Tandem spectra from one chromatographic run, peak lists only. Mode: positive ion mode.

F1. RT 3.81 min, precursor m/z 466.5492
98.9746 4124,
110.9785 3035,
131.0017 6851,
149.0134 10000,
152.9885 3347,
158.9959 3347,
167.0246 4980,
170.9993 5020,
219.0246 3501

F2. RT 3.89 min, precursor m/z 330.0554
92.0474 2583,
108.0433 3474,
131.0026 3896,
149.0102 6431,
156.0124 10000,
156.0768 5024,
164.9860 3381,
167.0202 3027,
177.0495 2583,
311.0818 4482

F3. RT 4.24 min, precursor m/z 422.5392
100.9888 746,
112.9915 1320,
131.0020 7065,
149.0131 10000,
167.0230 4624,
223.0502 1059,
311.9453 778,
331.9505 880,
393.9697 1327,
415.9737 1161

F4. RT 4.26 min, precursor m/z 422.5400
98.9765 915,
100.9929 950,
131.0013 8823,
134.9947 773,
149.0130 10000,
153.0036 681,
167.0224 6943,
250.0023 638,
331.9511 759,
393.9644 1290

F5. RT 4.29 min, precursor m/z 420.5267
98.9767 1082,
112.9914 1558,
119.0020 813,
131.0007 7783,
149.0123 10000,
151.0112 908,
167.0240 4792,
223.0487 926,
377.0222 804,
393.9690 779

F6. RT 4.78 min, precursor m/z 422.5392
112.9905 1041,
131.0022 10000,
134.9983 580,
149.0130 6909,
167.0236 2903,
297.9926 611,
298.9894 704,
306.9848 536,
393.9699 816,
415.9702 860

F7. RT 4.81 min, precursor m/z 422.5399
98.9765 663,
100.9928 741,
118.9994 735,
131.0022 5688,
149.0129 10000,
167.0231 6187,
331.9503 578,
351.9562 548,
393.9765 1042,
415.9704 831

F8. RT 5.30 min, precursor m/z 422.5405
100.9716 1122,
100.9915 1122,
112.9917 1110,
119.0012 1436,
131.0018 10000,
149.0120 8853,
167.0233 5513,
393.9682 2039,
413.9769 1255,
415.9733 1532

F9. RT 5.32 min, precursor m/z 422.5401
98.9765 2300,
112.9919 1373,
131.0020 8574,
149.0135 10000,
167.0212 5825,
223.0487 978,
331.9541 1769,
393.9644 1290,
413.9808 884,
415.9740 1582

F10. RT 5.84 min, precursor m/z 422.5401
98.9750 1591,
131.0017 6250,
149.0133 10000,
167.0220 5386,
223.0482 1157,
393.9745 1079,
413.9812 1190

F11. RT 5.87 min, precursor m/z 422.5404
131.0024 8618,
149.0125 10000,
167.0242 7236,
169.0176 1211,
265.0613 1140,
269.9399 1125,
297.9928 1525,
331.9593 1425,
393.9745 1311

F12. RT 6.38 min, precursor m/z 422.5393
131.0024 10000,
149.0125 8901,
167.0242 8774,
269.9364 1365,
289.9459 1240,
331.9499 1349,
377.0178 1271

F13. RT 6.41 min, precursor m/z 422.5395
112.9893 1451,
131.0016 6172,
135.0043 1012,
149.0135 10000,
167.0229 4805,
331.9547 1158,
393.9754 1317,
415.9733 951

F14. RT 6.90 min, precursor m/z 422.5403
112.9940 1306,
131.0012 9683,
149.0114 10000,
167.0228 5366,
250.0002 1560

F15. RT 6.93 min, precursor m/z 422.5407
131.0015 10000,
149.0126 6685,
167.0220 3960,
223.0513 1486

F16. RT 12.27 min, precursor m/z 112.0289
57.9359 8950,
59.9329 6104,
72.9379 8125,
82.9817 5356,
90.9478 10000,
97.0101 7378,
99.9488 7114,
101.9472 6328,
102.9544 6743,
106.0153 5430

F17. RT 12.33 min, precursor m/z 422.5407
98.9767 1697,
100.9925 1459,
131.0018 10000,
149.0132 8813,
167.0246 5171,
256.9281 1257,
275.9626 984,
307.9655 1056,
311.9526 1091,
413.9759 1423

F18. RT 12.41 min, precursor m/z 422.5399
98.9757 1350,
131.0026 10000,
132.0046 1021,
149.0116 7974,
164.9855 1046,
167.0225 4263,
226.8917 1156,
252.9052 1140,
265.9160 1738,
393.9689 2017

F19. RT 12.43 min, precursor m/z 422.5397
98.9762 1741,
130.9998 5483,
149.0125 10000,
164.9867 1262,
167.0231 4983,
247.9073 1915,
282.9243 1415,
331.9552 1437,
393.9684 2230,
415.9684 1262

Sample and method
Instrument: maXis
Run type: blank
Repository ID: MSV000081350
